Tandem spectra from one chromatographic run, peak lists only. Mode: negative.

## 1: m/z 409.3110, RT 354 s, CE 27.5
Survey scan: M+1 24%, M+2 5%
strong (>30%): 409.311
medium (5-30%): 91.975
weak (<5%): 259.932 205.790 164.867 116.930

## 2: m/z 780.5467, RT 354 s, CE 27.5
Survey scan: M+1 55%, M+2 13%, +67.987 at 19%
strong (>30%): 780.548 91.977
medium (5-30%): 739.742 604.408 465.062 333.704 182.794 135.858 134.161 126.923

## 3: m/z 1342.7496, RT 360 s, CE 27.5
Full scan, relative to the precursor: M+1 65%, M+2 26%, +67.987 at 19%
strong (>30%): 1342.738 580.981 306.084 304.300 208.032 124.137 110.084 100.105

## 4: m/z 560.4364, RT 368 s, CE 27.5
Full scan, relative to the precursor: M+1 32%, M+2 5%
strong (>30%): 560.435
weak (<5%): 91.979 91.974 62.273

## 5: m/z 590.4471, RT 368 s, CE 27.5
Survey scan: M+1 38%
strong (>30%): 590.446
medium (5-30%): 91.975
weak (<5%): 219.153 156.123 97.989 96.088

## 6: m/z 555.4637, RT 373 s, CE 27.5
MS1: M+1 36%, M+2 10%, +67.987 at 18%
strong (>30%): 481.426
medium (5-30%): 555.462 463.417 91.973

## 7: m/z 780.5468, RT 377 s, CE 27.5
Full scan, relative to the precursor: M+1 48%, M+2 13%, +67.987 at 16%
strong (>30%): 780.549
medium (5-30%): 718.001 622.316 399.666 225.112 109.874 91.974 79.999

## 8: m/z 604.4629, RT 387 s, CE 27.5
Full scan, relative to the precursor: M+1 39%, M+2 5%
strong (>30%): 604.462
medium (5-30%): 350.236 91.975
weak (<5%): 402.664 151.062

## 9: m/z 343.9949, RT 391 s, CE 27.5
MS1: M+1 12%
strong (>30%): 343.997 300.005 256.016 91.976
medium (5-30%): 319.786 227.984 127.953 103.921

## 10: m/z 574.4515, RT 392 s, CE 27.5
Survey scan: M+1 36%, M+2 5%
strong (>30%): 574.451
medium (5-30%): 63.831
weak (<5%): 91.977

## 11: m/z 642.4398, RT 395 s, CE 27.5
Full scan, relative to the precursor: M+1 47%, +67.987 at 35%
strong (>30%): 574.451
medium (5-30%): 348.168 184.206 91.973 87.894

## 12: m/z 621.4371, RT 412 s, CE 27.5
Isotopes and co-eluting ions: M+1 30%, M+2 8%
strong (>30%): 405.844 303.225 293.771 136.959 91.976

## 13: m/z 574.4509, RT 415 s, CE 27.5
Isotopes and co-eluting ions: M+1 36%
strong (>30%): 574.451
medium (5-30%): 91.975
weak (<5%): 177.940 90.941 85.073 81.018 69.977

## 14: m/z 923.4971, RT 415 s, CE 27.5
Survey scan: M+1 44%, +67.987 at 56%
strong (>30%): 112.987
medium (5-30%): 180.974 91.976
weak (<5%): 517.577

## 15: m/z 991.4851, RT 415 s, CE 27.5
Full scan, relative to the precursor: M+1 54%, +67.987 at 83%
strong (>30%): 112.987
medium (5-30%): 785.851 248.961 223.846 180.974 91.978 91.972
weak (<5%): 657.900 85.960

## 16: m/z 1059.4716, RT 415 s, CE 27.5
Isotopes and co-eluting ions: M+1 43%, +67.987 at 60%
strong (>30%): 112.987
medium (5-30%): 269.129 257.157 248.960 181.213 180.975 91.979 91.974

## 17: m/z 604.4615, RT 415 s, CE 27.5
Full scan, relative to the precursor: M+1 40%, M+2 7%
strong (>30%): 604.462
medium (5-30%): 91.976
weak (<5%): 426.673 195.052 174.211 119.855

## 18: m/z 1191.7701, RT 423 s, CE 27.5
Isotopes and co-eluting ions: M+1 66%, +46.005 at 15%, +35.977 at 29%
strong (>30%): 969.611 915.586 751.444 607.400 533.275 389.238 277.181 221.155 205.160 91.975

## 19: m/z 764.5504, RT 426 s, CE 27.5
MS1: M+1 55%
strong (>30%): 764.551
medium (5-30%): 303.233 84.954
weak (<5%): 561.268 279.234 269.182 259.243 161.127 152.997 91.973

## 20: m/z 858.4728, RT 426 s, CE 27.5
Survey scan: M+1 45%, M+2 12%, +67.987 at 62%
strong (>30%): 112.987 91.975
medium (5-30%): 505.394 304.676 228.200 183.041 149.166 129.961

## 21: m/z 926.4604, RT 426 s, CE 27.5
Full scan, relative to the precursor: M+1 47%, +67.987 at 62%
strong (>30%): 112.987 91.973
medium (5-30%): 371.776 142.870 127.098 91.979

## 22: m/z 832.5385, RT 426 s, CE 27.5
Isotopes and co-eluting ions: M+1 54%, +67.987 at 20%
strong (>30%): 764.547 91.973
medium (5-30%): 823.563 324.221 303.233 264.747 192.951 146.051 91.922 73.050

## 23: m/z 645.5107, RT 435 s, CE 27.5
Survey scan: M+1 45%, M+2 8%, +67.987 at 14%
strong (>30%): 645.516 91.979 91.973 59.014
medium (5-30%): 607.201 439.722 209.081 175.158 72.956

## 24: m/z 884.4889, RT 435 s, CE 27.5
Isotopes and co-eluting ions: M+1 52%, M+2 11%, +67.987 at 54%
strong (>30%): 112.987
medium (5-30%): 642.248 579.563 552.200 424.087 317.748 145.996 117.852 112.844 91.973

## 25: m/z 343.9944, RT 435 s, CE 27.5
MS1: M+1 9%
strong (>30%): 343.995 300.005 256.014 91.973
medium (5-30%): 254.009 247.280 205.061 103.921 70.015

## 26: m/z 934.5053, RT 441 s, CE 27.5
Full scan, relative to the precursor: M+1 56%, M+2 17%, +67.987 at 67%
strong (>30%): 112.987 91.972
medium (5-30%): 446.949 436.197 372.228 91.979

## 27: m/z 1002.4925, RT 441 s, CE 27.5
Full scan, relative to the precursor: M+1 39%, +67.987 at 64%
strong (>30%): 112.987 91.975
medium (5-30%): 657.231 553.768 196.841 157.834 70.075

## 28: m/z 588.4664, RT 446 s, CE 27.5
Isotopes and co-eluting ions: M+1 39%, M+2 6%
strong (>30%): 588.467
weak (<5%): 368.186 91.975

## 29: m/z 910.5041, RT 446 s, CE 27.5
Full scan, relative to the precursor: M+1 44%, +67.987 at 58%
strong (>30%): 112.987
medium (5-30%): 91.974
weak (<5%): 797.934 765.795

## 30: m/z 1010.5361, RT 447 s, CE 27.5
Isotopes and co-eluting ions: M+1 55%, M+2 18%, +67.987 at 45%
strong (>30%): 112.987 91.975
medium (5-30%): 535.443 516.789 294.929 171.035

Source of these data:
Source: Mus musculus
Mass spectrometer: Thermo Q Exactive Orbitrap
Run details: medium: linoleic acid-enriched diet; material: blood plasma; treatment: vehicle; sample source: Plasma; diet: LA; chromatography: Reversed phase; Thermo Acclaim C30 (150 x 2.1mm,3um)
Study: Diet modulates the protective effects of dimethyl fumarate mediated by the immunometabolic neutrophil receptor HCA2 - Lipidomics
